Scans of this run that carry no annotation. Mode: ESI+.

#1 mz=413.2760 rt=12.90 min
88.0275 22
95.0875 18
116.0574 65
135.0959 100
161.0632 17
189.0214 36
301.1438 23
322.2944 17
326.9705 48
327.9704 21

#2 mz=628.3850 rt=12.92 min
134.0642 31
136.0435 57
137.0469 3
248.1711 5
404.1329 100
405.1357 23
516.2602 61
517.2626 21
628.3870 50

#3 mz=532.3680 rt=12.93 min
81.0480 8
138.0705 100
210.0288 8
319.1310 51
321.1295 10
331.1309 42
332.1326 8
333.1296 12
365.1194 19
532.3685 78

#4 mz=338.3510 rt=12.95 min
69.0732 52
79.0578 35
81.0736 63
83.0888 100
93.0737 84
95.0896 75
97.0682 44
97.1051 75
107.0889 57
121.1058 39

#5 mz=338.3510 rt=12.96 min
69.0734 61
79.0573 48
81.0733 79
83.0887 100
93.0735 85
95.0891 91
97.0681 37
97.1047 78
107.0885 55
121.1051 42

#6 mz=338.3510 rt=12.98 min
69.0734 64
79.0577 62
81.0733 74
83.0888 100
93.0733 98
95.0891 91
97.0688 45
97.1047 88
107.0892 65
121.1056 48

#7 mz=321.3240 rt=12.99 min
79.0588 34
81.0735 62
83.0882 64
93.0743 43
95.0895 100
97.1040 38
109.1029 51
248.9945 74
265.0247 36
281.0579 33

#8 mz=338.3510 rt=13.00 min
69.0733 59
79.0575 59
81.0732 70
83.0890 100
93.0734 93
95.0890 88
97.0685 48
97.1046 80
107.0890 59
121.1050 42

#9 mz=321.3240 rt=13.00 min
69.0734 41
79.0575 46
81.0728 43
83.0879 33
93.0733 46
95.0893 100
97.1049 29
109.1060 25
248.9965 34
265.0303 30

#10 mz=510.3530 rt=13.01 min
58.0678 7
144.1404 6
225.2099 6
243.1228 10
282.2462 6
315.1849 7
375.2198 8
391.2198 7
489.2921 6
510.3513 100

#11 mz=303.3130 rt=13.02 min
77.0413 48
79.0586 63
81.0735 28
88.0801 27
91.0586 48
93.0741 100
95.0886 35
107.0885 45
121.1056 37
135.1206 41

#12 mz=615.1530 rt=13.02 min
73.0499 1
221.0918 1
223.0861 1
269.0034 2
270.0027 1
271.0028 1
283.0569 1
615.1511 100

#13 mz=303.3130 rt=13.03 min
67.0569 23
77.0426 40
79.0601 29
81.0726 23
91.0590 72
93.0738 100
95.0891 23
107.0886 52
121.1057 35
135.1216 28

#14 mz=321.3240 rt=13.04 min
79.0583 58
81.0743 52
83.0890 29
93.0740 28
95.0895 68
97.1045 36
109.1034 30
248.9959 100
265.0277 66
281.0594 35

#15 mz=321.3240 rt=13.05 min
79.0579 16
81.0733 43
83.0887 17
95.0884 38
97.1035 19
248.9957 100
249.9944 16
265.0255 60
281.0583 38
282.0555 16

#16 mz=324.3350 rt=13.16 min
84.0850 2
86.0999 50
87.1034 3
112.0798 2
140.1111 2
142.1274 2
156.1446 2
170.1571 2
250.9730 2
324.3332 100

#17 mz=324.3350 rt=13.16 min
84.0846 2
86.1000 48
87.1036 2
112.0787 2
140.1102 1
142.1270 1
156.1434 3
250.9863 2
324.3337 100

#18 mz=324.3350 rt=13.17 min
84.0841 2
86.1000 44
87.1057 2
112.0812 2
142.1271 2
156.1431 3
170.1566 2
250.9895 3
324.3336 100

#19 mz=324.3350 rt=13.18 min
84.0845 2
86.0998 46
87.1025 2
140.1115 2
142.1286 2
156.1444 3
170.1577 2
250.9769 2
267.0201 3
324.3344 100

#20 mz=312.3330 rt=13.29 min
72.0474 4
85.1054 1
88.0797 1
100.0788 4
102.0951 4
106.0890 1
114.0936 1
116.1108 11
130.1272 4
312.3336 100

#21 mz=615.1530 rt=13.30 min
73.0493 1
223.0878 1
268.9984 1
270.0014 1
281.0589 1
282.0608 1
283.0586 1
615.1522 100

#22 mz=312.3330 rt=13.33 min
72.0500 2
88.0787 2
100.0792 4
102.0948 6
106.0886 2
116.1092 10
130.1260 4
144.1384 1
267.1171 2
312.3334 100

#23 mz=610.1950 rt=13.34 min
73.0504 23
147.0695 30
149.0492 23
221.0898 51
267.0055 100
268.0059 20
268.9900 32
281.0579 65
355.0771 42
400.9920 29

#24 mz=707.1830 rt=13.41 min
288.9982 1
326.9791 1
539.3251 1
540.3263 1
707.1833 100

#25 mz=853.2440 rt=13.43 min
267.0058 1
269.0023 1
283.0654 1
356.0798 1
357.0811 1
686.3399 2
687.3523 1
789.5016 1
853.2432 100

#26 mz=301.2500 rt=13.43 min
71.0873 3
91.0556 12
105.0253 100
107.0207 34

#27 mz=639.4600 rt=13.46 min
169.0520 8
187.0641 8
267.2002 81
268.2036 11
413.2592 56
414.2644 8
472.1946 5
493.3971 85
494.3992 23
639.4568 100

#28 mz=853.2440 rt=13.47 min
281.0579 1
284.0559 1
343.0244 1
357.0694 1
686.3417 3
687.3516 1
789.4943 1
791.5076 1
837.5087 1
853.2435 100

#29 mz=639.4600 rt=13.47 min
169.0534 6
187.0637 8
267.2007 84
268.2002 7
413.2603 53
414.2659 8
438.2041 4
493.3970 100
494.3988 19
639.4572 98

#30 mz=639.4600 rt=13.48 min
169.0528 11
187.0613 8
267.2000 79
268.2027 9
413.2594 52
414.2644 10
438.1976 5
493.3973 85
494.3990 20
639.4568 100

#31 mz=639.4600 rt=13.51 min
85.1050 8
89.0639 26
133.0918 22
267.2005 65
268.2039 9
413.2628 41
414.2588 11
493.3986 70
494.4004 16
639.4594 100

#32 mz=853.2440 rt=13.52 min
116.0588 1
172.1196 2
343.0214 1
435.3510 2
595.4418 1
686.3489 4
789.4921 2
791.5231 3
837.5038 3
853.2440 100

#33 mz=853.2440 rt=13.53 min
116.0543 1
343.0239 2
436.3508 1
686.3419 4
687.3396 1
789.4986 3
791.5161 2
807.5069 1
837.4986 3
853.2441 100

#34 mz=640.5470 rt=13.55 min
71.0905 7
85.1040 25
89.0636 100
97.1059 9
133.0904 62
177.1160 13
267.1980 14
413.2506 8
472.1965 12
493.3958 11

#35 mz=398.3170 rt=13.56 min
115.0585 4
118.0690 3
130.0697 6
132.0848 10
143.0776 91
144.0807 9
160.0805 44
161.0820 5
398.3141 100

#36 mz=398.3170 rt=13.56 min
115.0582 4
130.0692 5
132.0848 11
142.0700 3
143.0770 86
144.0795 8
160.0801 36
161.0833 3
398.3138 100

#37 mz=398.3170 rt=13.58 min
95.0887 4
115.0587 7
130.0701 7
132.0854 10
143.0771 80
144.0806 6
160.0802 37
161.0821 3
398.3141 100

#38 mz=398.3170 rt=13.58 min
115.0577 6
118.0680 8
130.0697 5
132.0837 8
142.0689 2
143.0773 79
144.0816 6
160.0813 31
161.0861 4
398.3146 100

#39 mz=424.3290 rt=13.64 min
115.0580 10
130.0695 5
132.0851 10
142.0694 65
143.0772 90
144.0809 10
159.0709 9
160.0799 41
214.0889 4
424.3300 100

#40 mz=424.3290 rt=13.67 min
115.0580 8
130.0674 5
132.0851 9
142.0692 64
143.0765 85
144.0820 10
159.0722 7
160.0796 38
214.0914 4
424.3297 100

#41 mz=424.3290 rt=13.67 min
115.0591 12
130.0701 8
132.0844 8
142.0699 62
143.0769 77
144.0824 10
159.0729 6
160.0800 36
161.0853 5
424.3299 100

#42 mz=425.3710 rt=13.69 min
115.0571 5
130.0701 3
142.0693 30
143.0765 40
144.0822 9
160.0794 15
161.0851 4
165.0951 3
214.0926 4
425.3685 100

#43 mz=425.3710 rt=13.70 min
115.0590 2
130.0703 1
132.0856 3
142.0704 13
143.0772 19
144.0847 3
159.0728 2
160.0779 8
165.0970 3
425.3688 100

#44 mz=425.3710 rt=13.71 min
130.0671 1
132.0841 2
142.0686 8
143.0773 16
144.0805 4
159.0704 2
160.0813 7
165.0964 2
214.0946 2
425.3693 100

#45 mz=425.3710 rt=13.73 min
95.0897 1
121.1025 1
125.1054 1
132.0867 1
142.0686 10
143.0767 17
144.0838 2
160.0810 3
165.0980 2
425.3685 100

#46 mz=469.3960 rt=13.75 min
129.9754 2
172.0181 3
197.9481 2
228.9140 4
261.8944 5
278.0994 4
280.1021 14
281.1052 5
314.0887 3
469.3972 100

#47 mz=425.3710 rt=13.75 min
93.0721 5
97.1029 6
132.0792 6
133.0515 6
142.0706 8
143.0793 30
147.0906 5
160.0812 9
329.0741 7
425.3698 100

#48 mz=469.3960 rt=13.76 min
116.0567 3
172.0214 3
197.9507 5
228.9126 4
253.0870 2
261.8951 8
280.1020 15
281.1053 6
314.0864 7
469.3959 100

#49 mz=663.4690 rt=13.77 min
327.0855 36
328.0894 5
383.1490 58
384.1519 9
439.2126 92
440.2151 21
495.2760 100
496.2794 31
497.2827 5
551.3395 10

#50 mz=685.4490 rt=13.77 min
105.0721 1
401.1736 1
495.2520 1
526.3724 1
530.2455 1
531.3875 1
591.8150 1
595.8458 1
683.5482 1
685.4497 100

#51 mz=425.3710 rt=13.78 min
95.0885 38
117.0604 31
121.1048 46
133.0883 33
142.0705 100
143.0762 95
147.0722 31
149.0508 81
165.1022 41
298.1869 32

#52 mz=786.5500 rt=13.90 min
124.0908 100
125.0928 6
383.1481 15
439.2120 46
440.2149 11
495.2754 95
496.2791 28
551.3400 31
552.3430 9
607.4026 9

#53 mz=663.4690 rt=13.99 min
327.0853 28
328.0886 4
383.1491 52
384.1529 9
439.2126 84
440.2148 18
495.2771 100
496.2794 26
551.3401 8

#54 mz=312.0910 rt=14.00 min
79.0582 34
91.0577 64
105.0716 37
106.0856 32
115.9581 53
120.0839 41
142.9773 34
171.0274 100
173.0312 51
278.1052 36

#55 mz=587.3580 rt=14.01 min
224.0557 9
278.1020 9
358.1648 7
373.1784 18
385.1783 100
386.1803 18
387.1765 35
419.1671 61
420.1705 12
421.1654 26

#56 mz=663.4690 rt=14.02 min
327.0849 27
328.0894 6
383.1483 46
384.1533 8
439.2120 83
440.2166 15
495.2757 100
496.2788 24
551.3354 8
552.3464 4

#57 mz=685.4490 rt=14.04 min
134.0879 2
248.0002 2
373.2876 17
374.2960 3
429.2933 3
484.2726 3
484.2973 5
496.2882 2
531.4053 2
685.4488 100

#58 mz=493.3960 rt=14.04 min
107.0889 10
116.0557 30
156.1424 23
172.1193 100
194.1065 26
195.0955 26
204.0923 15
286.0347 10
327.0850 10
493.3970 73

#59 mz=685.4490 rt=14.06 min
149.0493 4
211.0490 4
290.1183 4
373.2870 44
439.2384 4
496.2945 6
504.8462 4
530.2849 4
531.3992 5
685.4473 100

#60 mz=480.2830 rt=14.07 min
170.0169 8
171.0251 10
172.0238 4
251.0905 10
266.1024 9
278.1033 100
279.1073 17
280.1021 42
312.0921 27
314.0896 11

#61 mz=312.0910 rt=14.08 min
105.0734 34
107.0901 79
115.9646 51
140.9818 33
170.0175 50
171.0263 100
172.0178 35
173.0212 52
226.0537 39
251.0902 35

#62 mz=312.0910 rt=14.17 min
79.0561 39
88.0775 42
91.0601 50
105.0716 78
106.0893 41
107.0879 64
132.0800 32
154.9973 26
170.0158 100
171.0100 49

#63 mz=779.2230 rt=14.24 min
207.0391 1
269.0015 1
310.1031 1
469.3561 2
612.2537 1
626.2723 1
765.1820 1
779.2243 100

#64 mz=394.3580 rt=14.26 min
106.0689 5
134.1009 94
135.1037 8
322.2608 7
323.2678 6
394.3554 100

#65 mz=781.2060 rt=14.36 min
213.0707 1
281.0693 1
325.1923 1
470.3537 1
612.2636 1
613.2636 1
614.2524 1
698.3936 1
779.2189 1
781.2045 100

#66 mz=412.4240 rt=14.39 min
159.0254 5
171.0299 5
212.2439 22
227.2090 9
230.2543 100
231.2577 11

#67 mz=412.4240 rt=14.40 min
159.0277 5
171.0265 4
212.2437 27
213.2472 3
227.2082 10
230.2539 100
231.2569 12

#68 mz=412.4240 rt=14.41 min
159.0283 3
171.0298 4
212.2441 24
227.2086 11
230.2543 100
231.2576 14

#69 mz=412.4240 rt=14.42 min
159.0277 4
212.2430 27
213.2460 3
227.2065 11
230.2541 100
231.2571 13

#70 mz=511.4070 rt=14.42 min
116.0567 5
130.0747 1
172.1204 12
173.1177 1
173.1271 1
204.0946 1
238.0531 1
302.0103 1
355.2841 1
511.4085 100

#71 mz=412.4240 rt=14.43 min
212.2440 20
213.2478 4
227.2081 10
230.2542 100
231.2582 11

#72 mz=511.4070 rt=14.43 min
116.0546 9
117.0586 1
172.1203 20
173.1223 3
174.1167 2
204.0947 3
236.0672 1
302.0044 2
451.3892 1
511.4077 100

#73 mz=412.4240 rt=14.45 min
159.0261 4
212.2434 22
213.2458 4
227.2074 10
230.2542 100
231.2564 13

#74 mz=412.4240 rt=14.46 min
159.0281 6
171.0298 4
212.2434 27
213.2456 5
227.2076 11
230.2540 100
231.2584 12

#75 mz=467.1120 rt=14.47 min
109.1065 10
156.9873 7
164.1529 6
172.0288 6
185.1346 6
209.0446 11
249.0775 6
254.2033 6
298.3178 6
467.1144 100

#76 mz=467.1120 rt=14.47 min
77.0398 13
105.0766 9
161.0871 8
187.9963 7
189.1360 7
211.1274 12
296.2448 6
298.3289 7
301.1110 10
467.1088 100

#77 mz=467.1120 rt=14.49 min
83.0495 9
95.0877 8
135.0996 20
191.7903 9
193.1673 12
255.0586 8
265.1630 8
271.2833 7
314.0112 9
467.1116 100

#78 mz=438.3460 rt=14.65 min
115.0577 11
132.0844 3
142.0697 100
143.0763 40
144.0818 6
160.0804 18
438.3472 33

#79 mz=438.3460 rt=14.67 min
115.0585 11
132.0837 4
142.0694 100
143.0764 44
144.0825 7
160.0806 17
438.3456 34

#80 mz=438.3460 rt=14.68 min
115.0581 13
132.0826 4
142.0694 100
143.0758 49
144.0804 4
160.0800 18
438.3470 37

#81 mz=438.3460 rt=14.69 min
115.0584 11
132.0876 3
142.0698 100
143.0769 45
144.0830 6
160.0810 17
438.3466 38

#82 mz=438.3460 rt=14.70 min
115.0581 15
132.0838 4
142.0694 100
143.0767 54
144.0811 7
160.0803 15
438.3471 39

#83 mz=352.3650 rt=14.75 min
69.0732 1
84.0846 1
86.0994 29
87.1027 1
140.1124 2
142.1259 2
156.1404 3
229.0396 1
352.3650 100

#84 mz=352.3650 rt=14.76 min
69.0724 1
86.1003 27
87.1034 2
107.0607 1
112.0780 1
131.0891 1
142.1274 3
156.1432 2
213.0069 3
352.3640 100

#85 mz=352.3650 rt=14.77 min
69.0717 2
84.0851 2
86.1004 33
87.1080 3
156.1384 5
212.0166 2
213.0073 2
270.0635 3
350.3463 2
352.3658 100

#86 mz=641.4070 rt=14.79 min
332.1521 9
427.2257 92
428.2377 40
429.2273 38
439.2266 75
440.2342 33
441.2257 25
473.2141 100
474.2193 29
475.2134 49

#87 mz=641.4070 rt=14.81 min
224.0549 9
427.2259 96
428.2363 32
429.2267 35
439.2261 69
440.2361 31
441.2261 29
473.2146 100
474.2218 33
475.2134 40

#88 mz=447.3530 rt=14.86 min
75.0529 30
96.0955 34
147.0713 76
150.0628 39
207.0343 100
208.0365 69
211.0183 33
232.1072 31
324.9890 92
325.9878 45

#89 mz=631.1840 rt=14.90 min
115.0881 1
136.0814 1
240.0776 1
264.2760 1
287.1734 2
353.2435 1
429.2196 1
442.2147 1
587.4869 1
631.1835 100

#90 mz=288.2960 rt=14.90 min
70.0685 44
81.0747 9
88.0786 98
106.0922 100
107.0905 10
121.1022 13
197.1361 6
211.0002 9
249.9888 7
288.2998 23

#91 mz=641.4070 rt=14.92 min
427.2266 50
428.2397 19
429.2279 19
439.2270 100
440.2358 34
441.2266 37
473.2159 93
474.2206 30
475.2133 46
476.2214 8

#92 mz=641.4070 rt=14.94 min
224.0568 9
427.2262 39
428.2380 17
429.2278 14
439.2266 100
440.2340 35
441.2256 41
473.2153 90
474.2212 27
475.2147 39

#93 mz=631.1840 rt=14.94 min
268.9976 4
271.0154 3
283.0497 2
323.1918 3
331.1217 2
353.2340 3
376.2929 1
389.1871 1
485.2678 1
631.1843 100

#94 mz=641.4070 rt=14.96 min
224.0559 7
427.2260 32
428.2378 14
429.2323 14
439.2259 100
440.2359 36
441.2269 34
473.2149 86
474.2225 24
475.2138 41

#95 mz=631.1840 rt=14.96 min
124.1011 5
264.2721 4
323.1828 6
364.1190 4
376.2908 7
384.1901 5
390.3125 4
399.1914 3
476.2420 3
631.1794 100

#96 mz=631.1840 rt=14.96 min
75.0464 6
136.0736 4
166.1619 8
226.0549 4
323.1835 5
376.2957 5
429.2146 6
442.2328 4
450.1010 7
631.1812 100

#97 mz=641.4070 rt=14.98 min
427.2259 26
428.2393 15
429.2299 10
439.2255 100
440.2351 31
441.2266 37
442.2303 7
473.2145 75
474.2207 19
475.2138 30

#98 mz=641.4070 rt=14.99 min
224.0554 7
427.2260 24
428.2401 14
429.2308 10
439.2257 100
440.2347 33
441.2260 37
473.2143 72
474.2210 25
475.2140 33

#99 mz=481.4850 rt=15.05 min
88.0790 23
240.2381 100
241.2417 14
242.2534 28
243.2549 3
252.2411 3

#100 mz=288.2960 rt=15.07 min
70.0612 7
70.0644 9
70.0697 11
86.0604 7
88.0796 100
102.0941 9
106.0911 19
247.0243 11
270.2783 14
288.2998 29

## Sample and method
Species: Burkholderia glumae
Acquired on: Xevo G2 Q-Tof
Preparation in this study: Extracts from agar cultures analysed by LC-MS on a Xevo G2 Q-Tof, centroid data; three injections per sample.
Study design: Bacillus velezensis was grown alone and in co-culture with the pathogens Burkholderia glumae, Gaeumannomyces graminis and Rhizoctonia solani on LB or PDA. Extracts from monocultures, co-culture zones and interaction zones were compared with medium blanks to study metabolites produced during antagonism.
Project: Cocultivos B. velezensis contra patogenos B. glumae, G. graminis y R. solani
